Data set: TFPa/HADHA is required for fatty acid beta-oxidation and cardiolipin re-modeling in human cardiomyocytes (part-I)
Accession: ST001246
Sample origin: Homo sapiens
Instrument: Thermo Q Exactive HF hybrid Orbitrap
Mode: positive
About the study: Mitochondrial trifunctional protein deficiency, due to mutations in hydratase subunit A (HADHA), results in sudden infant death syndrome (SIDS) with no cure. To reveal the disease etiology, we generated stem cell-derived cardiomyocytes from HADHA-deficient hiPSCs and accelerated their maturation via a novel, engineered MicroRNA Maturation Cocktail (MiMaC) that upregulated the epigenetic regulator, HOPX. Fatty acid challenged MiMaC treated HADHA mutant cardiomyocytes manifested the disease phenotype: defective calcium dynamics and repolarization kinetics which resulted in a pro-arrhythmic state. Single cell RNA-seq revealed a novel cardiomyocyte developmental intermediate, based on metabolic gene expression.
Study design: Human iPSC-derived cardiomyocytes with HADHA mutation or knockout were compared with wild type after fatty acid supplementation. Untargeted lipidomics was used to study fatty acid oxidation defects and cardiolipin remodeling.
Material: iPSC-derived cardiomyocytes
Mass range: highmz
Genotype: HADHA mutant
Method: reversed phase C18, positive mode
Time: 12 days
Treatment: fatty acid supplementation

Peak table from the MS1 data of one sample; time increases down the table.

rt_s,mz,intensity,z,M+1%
381,1626.217,5.0e4,-,-
382,1568.193,3.5e5,1,85
382,1612.692,1.2e5,1,96
382,1991.463,1.1e5,2,131
382,1628.239,1.0e5,1,85
382,1588.651,7.3e4,-,-
382,1623.677,6.3e4,-,-
382,1586.656,6.1e4,-,-
382,1642.212,6.8e5,1,100
382,1574.154,4.9e5,1,93
382,1582.655,3.7e5,1,90
382,1540.169,3.1e5,1,99
382,1599.143,3.0e5,1,77
382,1680.286,2.6e5,1,102
382,1971.440,2.1e5,1,159
382,1578.655,2.0e5,1,71
382,1593.646,1.9e5,1,66
382,1500.139,1.7e5,1,73
382,1967.448,1.6e5,2,120
382,1581.146,1.5e5,-,-
382,1982.939,1.5e5,1,141
382,1966.937,1.5e5,1,130
382,1514.153,1.5e5,1,95
382,1947.440,1.4e5,2,128
382,1979.437,1.4e5,1,101
382,1533.135,1.3e5,-,-
382,1567.663,1.2e5,1,47
382,1954.940,1.2e5,2,118
382,1994.444,1.2e5,1,76
382,1990.949,1.1e5,1,130
382,1560.406,9.6e4,1,134
382,1942.942,8.4e4,2,126
382,1600.664,7.7e4,-,-
382,1664.194,7.5e4,-,-
382,1813.784,7.0e4,-,-
382,1564.644,6.3e4,-,-
382,1311.846,5.9e4,-,-
382,1823.772,5.6e4,-,-
382,1999.437,5.1e4,-,-
382,1619.204,5.0e4,-,-
382,1594.223,7.1e5,1,100
382,1502.191,5.7e5,1,82
382,1914.370,5.3e5,1,115
382,1646.247,5.2e5,1,121
382,1971.944,2.4e5,2,141
382,1570.650,1.7e5,2,152
382,1560.938,1.4e5,-,-
382,1979.936,1.3e5,1,143
382,1616.193,1.3e5,1,111
382,1558.659,1.1e5,1,65
382,1565.644,1.1e5,-,-
382,1935.938,1.0e5,1,83
382,1560.985,1.0e5,-,-
382,1505.099,9.7e4,-,-
382,1483.106,8.5e4,-,-
382,1651.205,6.7e4,-,-
382,1932.443,6.6e4,1,73
382,1553.656,6.4e4,-,-
382,1606.651,6.0e4,-,-
382,1706.301,5.3e4,1,126
382,1998.943,5.1e4,-,-
382,1906.374,4.5e4,-,-
383,1891.367,1.1e5,1,41
383,1939.356,4.3e4,-,-
383,1569.648,2.6e5,2,121
383,1588.163,1.0e5,-,-
384,1508.139,6.2e5,1,91
384,1604.131,5.3e5,1,116
384,1888.355,3.5e5,1,121
384,1970.941,2.1e5,-,-
384,1981.937,1.6e5,-,-
384,1946.941,1.6e5,-,-
384,1580.643,1.5e5,1,107
384,1910.337,1.5e5,1,118
384,1591.640,1.2e5,2,103
384,1978.437,1.2e5,-,-
384,1936.334,1.2e5,1,137
384,1966.442,1.1e5,-,-
384,1994.934,1.0e5,1,82
384,1990.450,1.0e5,1,89
384,1668.231,1.0e5,1,109
384,1862.339,9.7e4,1,92
384,1992.930,8.5e4,1,134
384,1986.447,7.8e4,-,-
384,1604.640,7.4e4,1,118
384,1665.200,6.8e4,-,-
384,1942.436,6.3e4,-,-
384,1934.938,5.8e4,-,-
384,1611.161,5.5e4,1,75
385,1361.865,6.2e5,1,71
385,1626.110,2.0e5,1,110
385,1530.115,1.4e5,1,102
385,1556.642,9.7e4,1,81
385,1587.642,9.1e4,1,93
385,1568.637,8.4e4,-,-
385,1340.884,8.3e4,1,51
385,1576.648,7.7e4,-,-
385,1996.422,7.4e4,-,-
385,1603.109,6.7e4,-,-
385,1993.425,6.2e4,2,184
385,1601.634,5.9e4,2,139
385,1931.930,5.5e4,1,69
385,1585.630,5.4e4,-,-
385,1621.134,5.2e4,-,-
385,1953.427,5.1e4,1,163
385,1522.140,4.7e4,1,127
385,1930.417,4.4e4,1,127
385,1578.114,1.9e5,1,130
385,1618.104,7.6e4,1,80
385,1596.122,1.1e5,1,121
385,1313.864,9.2e4,1,75
385,1932.298,4.8e4,1,122
386,1335.851,4.7e5,1,67
386,1260.033,7.0e4,1,81
386,1622.144,6.7e4,1,107
386,1415.142,4.9e4,1,93
387,1529.095,7.6e4,-,-
387,1485.147,1.8e5,-,-
387,1528.087,7.5e4,-,-
387,1459.128,6.3e4,-,-
387,1550.075,5.6e4,1,103
387,1546.120,6.4e4,-,-
388,1452.074,5.6e4,-,-
388,1430.095,9.2e4,1,95
388,1552.088,8.2e4,1,96
388,1486.158,2.7e5,1,77
388,1374.870,1.8e5,1,43
388,1408.113,1.4e5,1,87
388,1532.138,1.3e5,-,-
388,1507.128,1.2e5,-,-
388,1480.100,9.0e4,1,66
388,1524.143,7.4e4,1,92
388,1547.123,6.5e4,-,-
388,1211.748,6.4e4,-,-
388,1587.193,5.4e4,-,-
388,1474.054,5.4e4,1,86
388,1568.095,5.2e4,1,99
388,1453.078,5.0e4,1,68
388,1312.064,4.4e4,1,83
389,1500.069,1.2e5,-,-
389,1594.112,5.3e4,1,91
389,1456.110,2.7e5,1,89
389,1373.867,2.3e5,-,-
389,1478.089,1.5e5,1,99
389,1501.073,1.2e5,1,43
389,1350.860,7.1e4,-,-
390,1526.081,1.2e5,1,107
390,1512.175,5.4e5,1,85
390,1482.124,5.0e5,1,93
390,1434.128,4.9e5,1,87
390,1535.163,2.9e5,-,-
390,1510.158,2.4e5,1,109
390,1504.100,2.2e5,1,101
390,1561.194,2.1e5,-,-
390,1480.201,1.8e5,1,104
390,1533.145,1.4e5,-,-
390,1267.862,9.2e4,1,67
390,1522.666,6.5e4,1,84
390,1639.238,6.4e4,1,105
390,1926.974,5.1e4,-,-
390,1545.670,5.1e4,1,142
390,1547.154,5.1e4,-,-
390,1921.937,5.1e4,-,-
390,1351.881,4.6e4,-,-
390,1212.751,4.5e4,-,-
390,1935.962,4.5e4,1,68
390,1532.652,4.4e4,1,148
391,1587.215,4.6e5,1,112
391,1617.266,3.2e5,1,149
391,1663.350,2.4e5,1,103
391,1564.211,1.6e5,-,-
391,1807.395,1.3e5,1,144
391,1211.443,1.1e5,2,169
391,1582.202,1.0e5,-,-
391,1573.138,1.0e5,1,64
391,1576.221,8.7e4,2,270
391,1569.684,6.6e4,-,-
391,1557.685,5.4e4,1,137
391,1240.920,5.4e4,2,120
391,1923.470,4.9e4,-,-
391,1948.975,4.4e4,-,-
391,1565.737,3.3e5,1,69
391,1325.868,2.1e5,1,70
391,1610.742,1.9e5,1,95
391,1965.029,1.5e5,-,-
391,1502.156,1.4e5,1,94
391,1964.527,1.3e5,1,100
391,1379.877,1.2e5,1,66
391,1552.729,1.2e5,1,66
391,1591.765,1.1e5,1,73
391,1975.518,1.1e5,1,64
391,1980.046,1.0e5,-,-
391,1976.018,9.6e4,-,-
391,1931.021,9.0e4,-,-
391,1980.562,8.5e4,-,-
391,1930.524,8.5e4,1,110
391,1989.040,7.9e4,-,-
391,1573.720,7.8e4,1,111
391,1952.021,7.8e4,1,105
391,1270.981,7.5e4,-,-
391,1967.039,7.1e4,1,113
391,1584.711,6.5e4,-,-
391,1208.430,5.9e4,2,132
391,1957.519,5.9e4,-,-
391,1200.446,5.6e4,2,169
391,1581.681,5.4e4,1,89
391,1489.173,5.2e4,1,94
391,1917.505,4.7e4,-,-
391,1598.730,4.5e4,-,-
391,1913.457,4.4e4,-,-
391,1606.790,3.4e5,2,188
391,1618.792,2.7e5,-,-
391,1978.035,9.2e4,-,-
392,1242.004,6.5e5,2,144
392,1596.807,4.5e5,1,25
392,1599.749,3.9e5,1,70
392,1550.146,3.7e5,1,89
392,1608.802,3.3e5,-,-
392,1498.162,9.2e4,1,75
392,1991.627,8.9e4,2,162
392,1941.026,5.6e4,-,-
392,1216.914,4.6e4,-,-
392,1637.345,5.1e5,2,108
392,1648.850,4.0e5,1,100
392,1995.087,2.2e5,2,144
392,1994.583,2.1e5,1,145
392,1679.339,1.9e5,1,89
392,1993.065,1.5e5,-,-
392,1598.299,1.4e5,-,-
392,1618.168,1.2e5,-,-
392,1586.739,1.2e5,-,-
392,1953.534,1.0e5,1,77
392,1705.354,9.9e4,1,90
392,1954.037,9.1e4,1,63
392,1623.750,9.0e4,-,-
392,1437.143,8.9e4,-,-
392,1561.302,8.8e4,1,108
392,1689.359,8.7e4,1,112
392,1969.573,8.3e4,2,130
392,1498.152,8.0e4,1,86
392,1606.205,7.8e4,-,-
392,1948.570,7.3e4,2,128
392,1702.306,5.5e4,-,-
392,1560.264,4.6e4,-,-
393,1573.260,3.4e5,-,-
393,1357.892,2.6e5,1,77
393,1588.752,2.2e5,1,48
393,1627.617,1.9e5,1,64
393,1653.818,1.8e5,2,145
393,1234.967,1.7e5,1,50
393,1973.587,1.4e5,1,100
393,1610.237,1.4e5,-,-
393,1235.470,1.3e5,-,-
393,1988.589,1.2e5,-,-
393,1647.275,1.1e5,-,-
393,1666.331,8.4e4,-,-
393,1238.995,7.8e4,2,170
393,1958.562,7.8e4,2,133
393,1658.260,7.0e4,-,-
393,1948.071,6.9e4,1,136
393,1464.150,6.7e4,-,-
393,1951.580,6.2e4,-,-
393,1635.842,5.8e5,1,79
393,1539.219,5.0e5,1,98
393,1624.851,4.5e5,2,167
393,1243.510,4.1e5,1,18
393,1594.789,3.9e5,2,222
393,1581.278,3.7e5,1,107
393,1617.298,3.1e5,2,123
393,1231.010,2.9e5,2,122
393,1554.177,2.7e5,1,83
393,1536.172,2.5e5,1,85
393,1627.107,2.1e5,-,-
393,1593.782,1.9e5,-,-
393,1582.791,1.7e5,2,257
393,1578.179,1.5e5,1,125
393,1646.303,1.2e5,-,-
393,1493.232,1.1e5,1,86
393,1978.641,9.2e4,-,-
393,1247.481,8.8e4,2,82
393,1504.175,8.7e4,1,126
393,1575.733,8.0e4,-,-
393,1678.317,7.4e4,-,-
394,1651.353,6.9e5,-,-
394,1636.341,5.4e5,-,-
394,1632.331,4.8e5,-,-
394,1640.802,3.9e5,2,168
394,1218.506,2.5e5,2,86
394,1548.251,2.3e5,1,42
394,1642.805,2.3e5,-,-
394,1611.849,2.2e5,1,81
394,1244.012,2.2e5,-,-
394,1994.077,2.1e5,-,-
394,1993.572,2.1e5,-,-
394,1627.793,2.1e5,-,-
394,1632.806,1.9e5,-,-
394,1626.829,1.6e5,-,-
394,1634.760,1.4e5,-,-
394,1605.204,1.3e5,-,-
394,1999.096,1.3e5,-,-
394,1600.592,1.3e5,1,100
394,1978.147,1.3e5,-,-
394,1974.089,1.3e5,1,92
394,1987.608,1.2e5,2,131
394,1970.583,1.1e5,2,127
394,1587.744,1.0e5,-,-
394,1987.069,8.8e4,-,-
394,1598.738,7.6e4,-,-
394,1570.786,7.1e4,-,-
394,1968.060,6.0e4,2,126
394,1206.794,5.4e4,-,-
394,1269.476,5.3e4,-,-
394,1233.963,9.6e4,2,148
394,1603.777,8.5e4,-,-
394,1999.601,7.5e4,-,-
394,1980.551,6.7e4,2,138
394,1225.983,6.1e4,1,107
395,1627.780,2.7e5,1,150
395,1989.123,1.5e5,1,152
395,1263.994,5.0e4,-,-
395,1205.996,4.9e4,-,-
395,1228.997,6.5e5,2,170
395,1622.837,4.0e5,-,-
395,1643.287,2.4e5,1,51
395,1609.814,1.9e5,1,38
395,1604.783,1.8e5,1,142
395,1614.788,1.7e5,1,153
395,1643.801,1.2e5,-,-
395,1659.277,1.0e5,1,82
395,1264.455,7.1e4,-,-
395,1681.775,5.5e4,2,231
395,1515.212,4.7e4,-,-
396,1607.252,6.6e5,-,-
396,1652.306,5.3e5,1,67
396,1215.991,4.4e5,2,150
396,1616.261,4.4e5,-,-
396,1591.250,4.1e5,1,87
396,1609.259,3.5e5,-,-
396,1655.242,2.7e5,1,87
396,1639.303,2.7e5,1,98
396,1639.787,2.5e5,2,104
396,1590.239,2.4e5,-,-
396,1619.795,2.1e5,1,99
396,1581.780,1.7e5,-,-
396,1681.282,1.7e5,1,76
396,1257.976,1.6e5,2,152
396,1244.973,1.5e5,2,132
396,1602.757,1.4e5,-,-
396,1651.804,1.4e5,1,155
396,1644.760,1.3e5,-,-
396,1610.213,1.3e5,-,-
396,1610.318,1.3e5,-,-
396,1592.776,1.3e5,-,-
396,1781.380,1.2e5,1,111
396,1244.495,1.2e5,-,-
396,1271.486,1.2e5,2,123
396,1221.457,1.1e5,2,107
396,1564.223,1.1e5,-,-
396,1664.811,1.0e5,2,154
396,1669.286,8.1e4,-,-
396,1666.805,7.9e4,-,-
396,1568.767,7.9e4,-,-
396,1707.305,7.7e4,1,100
396,1646.761,7.7e4,1,104
396,1522.214,7.4e4,1,56
396,1202.984,7.3e4,2,197
396,1579.754,7.3e4,1,131
396,1673.280,6.8e4,-,-
396,1597.736,6.8e4,-,-
396,1268.977,6.5e4,-,-
396,1669.773,6.1e4,-,-
396,1992.079,5.6e4,-,-
396,1553.236,5.5e4,-,-
396,1219.444,5.3e4,2,116
396,1558.150,5.2e4,-,-
396,1249.974,4.7e4,-,-
396,1256.466,4.7e4,-,-
396,1276.957,4.6e4,-,-
396,1454.190,4.5e5,1,92
396,1480.206,3.6e5,1,107
396,1428.178,1.2e5,1,93
396,1232.452,1.0e5,2,153
396,1287.961,8.2e4,1,70
396,1638.212,7.3e4,-,-
396,1663.242,7.3e4,1,66
396,1648.738,5.3e4,-,-
396,1659.764,5.2e4,2,158
396,1523.916,5.0e4,1,68
396,1264.955,4.9e4,-,-
396,1756.362,4.8e4,-,-
396,1254.438,4.5e4,-,-
397,1288.453,5.5e4,2,104
397,1588.731,5.5e4,-,-
397,1261.930,5.2e4,2,93
397,1626.272,1.3e5,-,-
397,1613.226,1.1e5,-,-
397,1572.236,8.9e4,-,-
397,1483.168,8.6e4,1,116
397,1457.154,5.8e4,1,139
397,1436.176,4.4e4,-,-
